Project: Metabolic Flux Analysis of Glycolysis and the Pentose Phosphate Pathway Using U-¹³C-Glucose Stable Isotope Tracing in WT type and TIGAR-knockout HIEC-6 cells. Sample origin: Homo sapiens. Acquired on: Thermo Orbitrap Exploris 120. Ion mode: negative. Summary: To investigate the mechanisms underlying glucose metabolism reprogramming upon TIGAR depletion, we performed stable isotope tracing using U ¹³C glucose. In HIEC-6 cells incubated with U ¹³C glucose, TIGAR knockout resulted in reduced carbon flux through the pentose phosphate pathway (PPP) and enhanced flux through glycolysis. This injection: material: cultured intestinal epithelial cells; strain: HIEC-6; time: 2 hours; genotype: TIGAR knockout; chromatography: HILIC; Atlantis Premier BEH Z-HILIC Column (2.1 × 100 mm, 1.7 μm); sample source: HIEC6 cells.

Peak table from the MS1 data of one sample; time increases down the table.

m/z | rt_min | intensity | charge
116.0717 | 3.54 | 6.3e5 | -
289.0499 | 3.54 | 6.0e5 | -
373.1254 | 3.54 | 2.4e5 | -
316.8902 | 3.54 | 2.1e5 | -
282.0335 | 3.54 | 1.9e5 | -
223.0499 | 3.54 | 1.5e6 | -
325.0266 | 3.54 | 5.6e5 | -
165.8327 | 3.54 | 5.3e5 | -
238.9128 | 3.54 | 5.2e5 | -
327.0236 | 3.54 | 2.1e5 | -
114.9195 | 3.54 | 1.6e5 | -
201.0710 | 3.55 | 1.0e6 | 1
178.8588 | 3.55 | 9.7e5 | -
159.9393 | 3.55 | 5.1e5 | -
96.9221 | 3.55 | 4.5e5 | -
117.9287 | 3.55 | 4.1e5 | -
300.7490 | 3.55 | 2.1e5 | -
226.8162 | 3.55 | 2.1e5 | -
127.8736 | 3.55 | 2.1e5 | -
321.0036 | 3.55 | 2.0e5 | -
156.9123 | 3.55 | 1.9e5 | -
178.8563 | 3.55 | 1.8e5 | -
174.8609 | 3.55 | 9.7e5 | -
170.8322 | 3.55 | 7.9e5 | -
170.8332 | 3.55 | 5.9e5 | -
234.8024 | 3.55 | 3.5e5 | -
179.8571 | 3.55 | 3.1e5 | -
240.0513 | 3.55 | 3.0e5 | -
242.7903 | 3.55 | 2.5e5 | -
231.8028 | 3.55 | 2.3e5 | -
166.9838 | 3.55 | 2.2e5 | -
138.8959 | 3.55 | 1.9e5 | -
180.8596 | 3.56 | 1.4e6 | -
130.0874 | 3.56 | 1.1e6 | -
195.9058 | 3.56 | 6.8e5 | -
114.9493 | 3.56 | 6.6e5 | -
182.8616 | 3.56 | 5.7e5 | -
176.8593 | 3.56 | 5.3e5 | -
165.8333 | 3.56 | 4.5e5 | -
182.8565 | 3.56 | 4.4e5 | -
98.9490 | 3.56 | 3.4e5 | -
240.7931 | 3.56 | 3.1e5 | -
316.7229 | 3.56 | 2.9e5 | -
174.8290 | 3.56 | 2.6e5 | -
237.9165 | 3.56 | 2.4e5 | -
278.9814 | 3.56 | 2.4e5 | -
176.8952 | 3.56 | 2.2e5 | -
184.8586 | 3.56 | 2.2e5 | -
230.8012 | 3.56 | 2.2e5 | -
228.8037 | 3.56 | 2.1e5 | -
285.0014 | 3.56 | 1.9e5 | -
155.9111 | 3.56 | 1.9e5 | -
112.8972 | 3.56 | 1.9e5 | -
157.9082 | 3.56 | 1.8e5 | -
138.8901 | 3.56 | 8.2e5 | -
177.8600 | 3.56 | 8.0e5 | -
89.0244 | 3.56 | 7.9e5 | -
217.8539 | 3.56 | 6.5e5 | -
160.9356 | 3.56 | 5.5e5 | -
165.8420 | 3.56 | 4.8e5 | -
201.8020 | 3.56 | 4.3e5 | -
233.7997 | 3.56 | 3.6e5 | -
180.8558 | 3.56 | 3.3e5 | -
114.9207 | 3.56 | 3.1e5 | -
192.9114 | 3.56 | 2.8e5 | -
234.7987 | 3.56 | 2.5e5 | -
690.3798 | 3.56 | 2.4e5 | -
181.8571 | 3.56 | 1.9e5 | -
320.7173 | 3.56 | 1.9e5 | -
332.6969 | 3.57 | 6.3e5 | -
334.6940 | 3.57 | 5.8e5 | -
112.8961 | 3.57 | 4.3e5 | -
172.8299 | 3.57 | 3.7e5 | -
236.7994 | 3.57 | 3.2e5 | -
336.6915 | 3.57 | 3.0e5 | -
988.1069 | 3.57 | 2.6e5 | -
173.0567 | 3.57 | 2.4e5 | -
314.7258 | 3.57 | 2.4e5 | -
998.0912 | 3.57 | 1.9e5 | -
157.8627 | 3.57 | 1.9e5 | -
686.3854 | 3.57 | 1.9e5 | -
199.8510 | 3.57 | 1.8e5 | -
984.1125 | 3.57 | 1.7e5 | -
262.7589 | 3.57 | 1.7e5 | -
154.8688 | 3.57 | 1.7e5 | -
232.8017 | 3.57 | 1.7e5 | -
153.8686 | 3.57 | 1.2e6 | -
155.8656 | 3.57 | 8.5e5 | -
258.7642 | 3.57 | 7.8e5 | -
256.7671 | 3.57 | 7.0e5 | -
480.5618 | 3.57 | 3.9e5 | -
330.6996 | 3.57 | 3.8e5 | -
482.5592 | 3.57 | 3.5e5 | -
318.7200 | 3.57 | 3.5e5 | -
630.4241 | 3.57 | 3.3e5 | -
990.1042 | 3.57 | 3.1e5 | -
1004.0810 | 3.57 | 3.1e5 | -
704.3566 | 3.57 | 3.0e5 | -
558.4890 | 3.57 | 3.0e5 | -
710.3485 | 3.57 | 2.8e5 | -
540.5178 | 3.57 | 2.6e5 | -
164.0718 | 3.57 | 2.6e5 | -
688.3828 | 3.57 | 2.6e5 | -
554.4943 | 3.57 | 2.5e5 | -
614.4499 | 3.57 | 2.5e5 | -
986.1092 | 3.57 | 2.4e5 | -
702.3593 | 3.57 | 2.3e5 | -
780.2863 | 3.57 | 2.3e5 | -
213.9262 | 3.57 | 2.2e5 | -
172.8320 | 3.57 | 1.9e5 | -
782.2849 | 3.57 | 1.7e5 | -
260.7614 | 3.58 | 5.1e5 | -
632.4214 | 3.58 | 3.7e5 | -
706.3539 | 3.58 | 3.6e5 | -
556.4917 | 3.58 | 3.3e5 | -
708.3512 | 3.58 | 3.0e5 | -
88.0404 | 3.58 | 2.9e5 | -
221.8425 | 3.58 | 2.8e5 | -
1006.0782 | 3.58 | 2.8e5 | -
1002.0838 | 3.58 | 2.6e5 | -
484.5563 | 3.58 | 2.3e5 | -
628.4272 | 3.58 | 2.2e5 | -
634.4188 | 3.58 | 2.1e5 | -
408.6265 | 3.58 | 1.9e5 | -
1008.0749 | 3.58 | 1.6e5 | -
112.9225 | 3.58 | 3.9e5 | -
211.9292 | 3.58 | 6.1e5 | -
102.0197 | 3.58 | 4.8e5 | -
187.8847 | 3.58 | 3.8e5 | -
201.0255 | 3.58 | 3.6e5 | -
189.8818 | 3.58 | 2.5e5 | -
167.9393 | 3.58 | 1.8e5 | -
75.0088 | 3.59 | 7.5e5 | -
146.0459 | 3.59 | 6.8e5 | -
179.0561 | 3.59 | 5.1e5 | -
119.0350 | 3.59 | 3.3e5 | -
210.9314 | 3.59 | 2.6e5 | -
112.9856 | 3.59 | 1.8e5 | -
74.0239 | 3.59 | 8.4e5 | -
71.0139 | 3.59 | 7.8e5 | -
118.0412 | 3.59 | 6.9e5 | -
113.0244 | 3.59 | 6.2e5 | -
85.0295 | 3.59 | 4.5e5 | -
116.9725 | 3.59 | 3.3e5 | -
187.0919 | 3.59 | 3.0e5 | -
221.0307 | 3.59 | 2.0e5 | -
208.1190 | 3.59 | 1.9e5 | -
304.8560 | 3.60 | 3.2e5 | -
306.8532 | 3.60 | 2.3e5 | -
402.8330 | 3.60 | 2.4e5 | -
404.8303 | 3.60 | 2.0e5 | -
88.0404 | 3.60 | 1.8e5 | -
598.7870 | 3.61 | 1.7e5 | -
600.7844 | 3.61 | 2.2e5 | -
696.7640 | 3.61 | 1.9e5 | -
328.9005 | 3.62 | 1.5e6 | 1
860.7182 | 3.62 | 2.2e5 | -
760.7435 | 3.62 | 2.1e5 | -
762.7413 | 3.62 | 2.0e5 | -
698.7613 | 3.62 | 1.6e5 | -
796.7385 | 3.62 | 1.6e5 | 1
426.8774 | 3.62 | 9.4e5 | 1
622.8314 | 3.62 | 6.2e5 | 1
720.8084 | 3.62 | 4.2e5 | 1
526.8519 | 3.62 | 4.0e5 | 1
918.7604 | 3.62 | 2.8e5 | 1
232.9206 | 3.62 | 1.9e5 | -
190.9860 | 3.62 | 1.9e5 | -
529.9045 | 3.62 | 7.0e5 | -
842.8297 | 3.62 | 6.2e5 | 1
524.8545 | 3.62 | 5.9e5 | -
230.9234 | 3.62 | 4.4e5 | -
818.7855 | 3.62 | 3.9e5 | 1
916.7623 | 3.62 | 2.5e5 | 1
650.8716 | 3.62 | 2.0e5 | 1
664.7642 | 3.62 | 1.8e5 | 1
71.0138 | 3.63 | 4.4e5 | -
940.8066 | 3.63 | 2.9e5 | 1
531.9024 | 3.63 | 1.9e5 | 1
356.9411 | 3.63 | 1.7e5 | -
744.8529 | 3.63 | 1.2e6 | 1
532.9249 | 3.63 | 4.8e5 | -
858.7202 | 3.63 | 2.2e5 | 1
662.7666 | 3.63 | 2.2e5 | -
454.9175 | 3.63 | 1.7e5 | -
112.9225 | 3.64 | 3.0e5 | -
430.9298 | 3.64 | 2.4e5 | -
333.9507 | 3.64 | 6.6e5 | 1
71.0138 | 3.65 | 6.4e5 | -
128.0353 | 3.66 | 1.3e6 | -
113.0244 | 3.66 | 7.0e5 | 1
89.0429 | 3.66 | 4.5e5 | -
123.0484 | 3.66 | 2.6e5 | -
92.0345 | 3.67 | 1.7e6 | -
89.0244 | 3.67 | 1.6e6 | -
74.0239 | 3.67 | 8.0e5 | -
185.0762 | 3.67 | 4.1e5 | -
101.0244 | 3.67 | 3.7e5 | -
105.0378 | 3.67 | 3.5e5 | -
161.0455 | 3.67 | 1.7e5 | -
71.0139 | 3.67 | 7.8e5 | 1
118.0412 | 3.67 | 7.8e5 | -
85.0295 | 3.67 | 5.3e5 | 1
191.9838 | 3.67 | 4.6e5 | -
215.0330 | 3.67 | 4.2e5 | -
244.0938 | 3.67 | 1.9e5 | -
167.0657 | 3.68 | 1.8e5 | -
128.0353 | 3.69 | 1.3e6 | -
173.0568 | 3.69 | 3.7e5 | -
132.9464 | 3.70 | 1.1e6 | -
179.0561 | 3.70 | 3.4e5 | -
157.9942 | 3.71 | 9.1e5 | -
201.0255 | 3.71 | 5.5e5 | 1
89.0429 | 3.71 | 3.8e5 | -
89.0244 | 3.71 | 1.1e6 | -
310.9344 | 3.71 | 2.8e5 | -
132.9464 | 3.72 | 1.1e6 | -
744.8529 | 3.72 | 9.3e5 | 1
686.8110 | 3.72 | 6.6e5 | -
784.7881 | 3.72 | 5.6e5 | -
842.8298 | 3.72 | 5.0e5 | 1
588.8340 | 3.72 | 4.4e5 | -
332.9529 | 3.72 | 3.4e5 | 1
528.9068 | 3.72 | 2.8e5 | -
940.8067 | 3.72 | 2.3e5 | 1
408.9113 | 3.72 | 2.2e5 | -
590.8319 | 3.72 | 1.9e5 | -
728.8788 | 3.72 | 2.9e5 | -
980.7414 | 3.72 | 2.3e5 | 1
142.0203 | 3.72 | 1.9e5 | -
454.9177 | 3.72 | 1.8e5 | -
490.8570 | 3.72 | 1.7e5 | -
336.9710 | 3.72 | 1.3e6 | 1
431.9275 | 3.72 | 7.9e5 | -
882.7649 | 3.72 | 3.8e5 | 1
688.8089 | 3.72 | 3.3e5 | 1
604.8653 | 3.72 | 1.9e5 | 1
434.9479 | 3.73 | 8.9e5 | -
630.9019 | 3.73 | 4.4e5 | 1
786.7862 | 3.73 | 3.2e5 | -
506.8882 | 3.73 | 2.2e5 | -
436.9458 | 3.73 | 2.1e5 | -
238.9939 | 3.73 | 7.9e5 | 1
130.0874 | 3.73 | 5.4e5 | -
74.0247 | 3.74 | 1.6e5 | -
120.0316 | 3.75 | 1.8e5 | -
670.8372 | 3.75 | 1.7e5 | -
221.0307 | 3.75 | 8.8e5 | 1
92.0345 | 3.75 | 6.9e5 | -
208.1190 | 3.75 | 4.4e5 | 1
119.0170 | 3.75 | 4.3e5 | 1
70.9835 | 3.75 | 2.9e5 | -
118.0510 | 3.75 | 2.8e5 | -
187.0919 | 3.75 | 2.1e5 | -
148.0074 | 3.76 | 1.2e6 | 1
86.0070 | 3.76 | 3.4e5 | -
245.9843 | 3.76 | 2.2e5 | -
212.0234 | 3.76 | 5.6e5 | 1
134.0472 | 3.76 | 2.1e5 | -
70.9835 | 3.77 | 3.4e5 | -
298.1296 | 3.77 | 1.8e5 | -
83.0251 | 3.78 | 1.9e5 | -
163.8403 | 3.78 | 1.7e5 | -
116.9286 | 3.78 | 1.7e6 | -
85.0043 | 3.79 | 5.0e5 | -
158.9391 | 3.80 | 1.2e6 | -
111.0200 | 3.80 | 1.7e5 | -
154.9474 | 3.80 | 2.2e5 | -
236.9529 | 3.81 | 2.1e5 | -
136.8920 | 3.81 | 2.8e5 | -
128.0353 | 3.81 | 8.0e5 | -
98.9491 | 3.82 | 3.7e5 | -
163.8403 | 3.82 | 3.1e5 | -
165.8373 | 3.82 | 2.8e5 | -
92.9280 | 3.83 | 2.4e5 | -
165.8373 | 3.84 | 3.8e5 | -
117.9287 | 3.84 | 3.8e5 | -
116.9725 | 3.84 | 6.0e5 | 1
163.8403 | 3.85 | 4.3e5 | -
116.9725 | 3.86 | 6.4e5 | 1
217.0030 | 3.86 | 6.4e5 | -
92.9280 | 3.86 | 2.5e5 | -
165.8373 | 3.86 | 4.6e5 | -
195.9058 | 3.86 | 3.0e5 | 1
94.9251 | 3.86 | 1.9e5 | -
116.9725 | 3.87 | 6.1e5 | -
191.9838 | 3.87 | 5.8e5 | -
162.8425 | 3.87 | 2.0e5 | -
128.0353 | 3.88 | 9.0e5 | 1
167.8344 | 3.88 | 2.0e5 | -
164.8396 | 3.88 | 1.9e5 | -
239.0773 | 3.89 | 2.0e5 | -
158.9391 | 3.89 | 1.7e6 | -
242.0435 | 3.89 | 1.6e6 | 1
272.0541 | 3.89 | 1.2e6 | -
311.0240 | 3.89 | 7.9e5 | 1
338.0430 | 3.89 | 4.7e5 | 1
275.0540 | 3.89 | 2.5e5 | -
295.0501 | 3.90 | 1.4e6 | 1
320.0979 | 3.90 | 2.7e5 | -
327.1310 | 3.90 | 1.2e6 | 1
190.9860 | 3.90 | 2.5e5 | -
477.1759 | 3.90 | 1.3e6 | 1
579.1751 | 3.90 | 1.8e5 | -
611.1230 | 3.90 | 1.7e5 | -
587.0787 | 3.90 | 1.7e5 | -
319.0945 | 3.91 | 1.8e6 | -
565.2297 | 3.91 | 1.5e6 | 1
354.0300 | 3.91 | 7.1e5 | -
89.0244 | 3.91 | 4.9e5 | -
218.9583 | 3.91 | 2.7e5 | -
364.9645 | 3.91 | 2.4e5 | -
238.9688 | 3.91 | 2.2e5 | -
256.0940 | 3.91 | 2.1e5 | -
281.2486 | 3.91 | 1.7e5 | -
203.0866 | 3.91 | 1.5e6 | -
335.0685 | 3.91 | 1.3e6 | -
173.0568 | 3.91 | 8.4e5 | -
353.0322 | 3.91 | 5.9e5 | -
130.0874 | 3.91 | 5.4e5 | -
532.1076 | 3.91 | 4.4e5 | -
116.0717 | 3.91 | 3.3e5 | -
209.1547 | 3.91 | 3.1e5 | -
1011.3241 | 3.91 | 2.6e5 | 1
355.0276 | 3.91 | 2.5e5 | -
485.2028 | 3.91 | 2.4e5 | -
1033.3069 | 3.91 | 1.9e5 | 1
155.0462 | 3.91 | 1.6e5 | -
128.0353 | 3.92 | 1.1e6 | -
789.2006 | 3.92 | 5.7e5 | 1
156.9446 | 3.92 | 1.8e5 | -
677.1520 | 3.92 | 1.8e5 | -
515.1421 | 3.92 | 1.4e6 | 1
514.1497 | 3.92 | 1.4e6 | -
238.0912 | 3.92 | 1.1e6 | -
331.9827 | 3.92 | 1.1e6 | -
238.0882 | 3.92 | 9.0e5 | -
255.2330 | 3.92 | 5.8e5 | -
79.9565 | 3.92 | 5.0e5 | -
92.0345 | 3.92 | 4.8e5 | -
79.9574 | 3.92 | 4.5e5 | -
159.9392 | 3.92 | 4.3e5 | -
757.2528 | 3.92 | 3.7e5 | 1
595.1491 | 3.92 | 3.7e5 | -
338.0166 | 3.92 | 3.5e5 | -
162.0408 | 3.92 | 3.5e5 | -
85.5790 | 3.92 | 2.5e5 | -
567.0863 | 3.92 | 2.4e5 | -
392.9822 | 3.92 | 2.2e5 | -
309.0023 | 3.92 | 2.0e5 | -
411.1554 | 3.92 | 1.7e5 | -
773.2265 | 3.93 | 8.9e5 | 1
201.0709 | 3.93 | 8.2e5 | 1
216.8537 | 3.93 | 6.1e5 | -
108.0294 | 3.93 | 5.9e5 | -
444.1657 | 3.93 | 5.8e5 | -
447.1758 | 3.93 | 5.6e5 | -
165.0508 | 3.93 | 4.7e5 | -
114.9493 | 3.93 | 4.5e5 | -
235.9789 | 3.93 | 2.7e5 | -
572.0770 | 3.93 | 2.5e5 | -
120.0316 | 3.93 | 2.3e5 | -
335.0222 | 3.93 | 2.3e5 | -
272.9820 | 3.93 | 2.1e5 | -
209.0771 | 3.93 | 1.1e6 | -
206.0670 | 3.93 | 7.5e5 | -
190.8592 | 3.93 | 2.0e5 | -
500.1715 | 3.94 | 2.5e5 | -
330.9892 | 3.94 | 2.1e5 | -
105.0193 | 3.94 | 1.8e5 | -
88.0404 | 3.94 | 1.7e5 | -
283.2643 | 3.94 | 2.7e5 | -
300.9436 | 3.94 | 2.2e5 | -
321.0902 | 3.94 | 1.7e5 | -
167.8344 | 3.95 | 1.3e6 | -
170.8332 | 3.95 | 6.0e5 | -
144.8664 | 3.95 | 2.9e5 | -
146.8634 | 3.95 | 2.2e5 | -
452.0069 | 3.95 | 2.1e5 | -
192.8563 | 3.95 | 1.7e5 | -
295.0501 | 3.95 | 1.7e6 | 1
322.0690 | 3.95 | 1.5e6 | 1
620.2340 | 3.95 | 5.1e5 | 1
117.9287 | 3.95 | 4.0e5 | -
99.9258 | 3.95 | 3.3e5 | -
82.9541 | 3.95 | 1.7e5 | -
191.9838 | 3.95 | 6.8e5 | -
338.0430 | 3.95 | 4.4e5 | -
168.8362 | 3.95 | 4.2e5 | -
135.8948 | 3.96 | 1.0e6 | 1
170.8332 | 3.96 | 5.3e5 | -
132.9002 | 3.96 | 4.9e5 | -
172.8301 | 3.96 | 3.1e5 | 1
187.8847 | 3.96 | 1.8e5 | -
141.0169 | 3.96 | 1.5e6 | -
236.9713 | 3.98 | 1.3e6 | -
191.9838 | 3.98 | 6.2e5 | -
92.9280 | 3.98 | 3.1e5 | -
94.9250 | 3.98 | 2.0e5 | -
164.8396 | 3.98 | 1.8e5 | -
